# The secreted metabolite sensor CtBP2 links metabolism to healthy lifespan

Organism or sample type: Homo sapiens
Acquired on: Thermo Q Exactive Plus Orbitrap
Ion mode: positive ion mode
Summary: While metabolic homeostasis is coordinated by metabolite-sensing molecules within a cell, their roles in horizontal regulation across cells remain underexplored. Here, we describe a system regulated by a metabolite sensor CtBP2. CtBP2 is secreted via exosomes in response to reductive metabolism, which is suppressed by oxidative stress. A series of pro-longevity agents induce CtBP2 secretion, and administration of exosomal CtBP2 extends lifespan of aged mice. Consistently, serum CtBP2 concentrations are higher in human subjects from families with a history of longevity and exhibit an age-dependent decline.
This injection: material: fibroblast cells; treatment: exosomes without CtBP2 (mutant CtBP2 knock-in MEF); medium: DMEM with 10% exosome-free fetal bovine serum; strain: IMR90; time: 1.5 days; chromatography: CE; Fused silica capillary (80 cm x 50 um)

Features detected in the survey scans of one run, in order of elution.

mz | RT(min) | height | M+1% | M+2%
476.143 | 9.55 | 2.2e4 | 47 | -
141.091 | 9.55 | 1.2e4 | - | -
363.088 | 9.55 | 1.2e4 | - | -
164.984 | 9.58 | 3.8e4 | - | -
182.081 | 9.58 | 3.2e4 | 14 | -
136.953 | 9.58 | 1.8e4 | - | -
364.098 | 9.58 | 1.4e4 | - | -
170.979 | 9.58 | 1.3e4 | - | -
307.571 | 9.60 | 2.6e4 | - | -
334.042 | 9.61 | 3.2e4 | - | -
472.239 | 9.61 | 2.8e4 | - | -
237.087 | 9.62 | 1.5e4 | - | -
445.301 | 9.62 | 1.2e4 | - | -
84.043 | 9.63 | 6.2e4 | - | -
306.075 | 9.63 | 3.9e4 | - | -
149.002 | 9.63 | 2.1e4 | - | -
232.044 | 9.63 | 1.2e4 | - | -
173.091 | 9.63 | 1.2e4 | - | -
130.048 | 9.64 | 3.4e4 | - | -
326.056 | 9.64 | 2.4e4 | - | -
84.044 | 9.64 | 1.9e4 | - | -
320.124 | 9.64 | 1.7e4 | - | -
262.081 | 9.64 | 1.3e4 | - | -
68.349 | 9.64 | 1.3e4 | - | -
339.054 | 9.65 | 1.0e5 | 16 | 12
319.592 | 9.65 | 7.6e4 | - | -
84.044 | 9.65 | 7.2e4 | - | -
295.292 | 9.65 | 7.0e4 | - | -
275.567 | 9.65 | 4.9e4 | - | -
766.698 | 9.65 | 4.1e4 | - | -
298.569 | 9.65 | 4.0e4 | - | -
613.660 | 9.65 | 2.8e4 | - | -
179.047 | 9.65 | 1.8e4 | - | -
274.098 | 9.65 | 1.8e4 | - | -
295.766 | 9.65 | 1.8e4 | - | -
67.567 | 9.65 | 1.4e4 | - | -
76.895 | 9.65 | 1.3e4 | - | -
484.116 | 9.65 | 5.5e4 | 12 | -
130.050 | 9.65 | 4.1e4 | - | -
68.127 | 9.65 | 3.9e4 | - | -
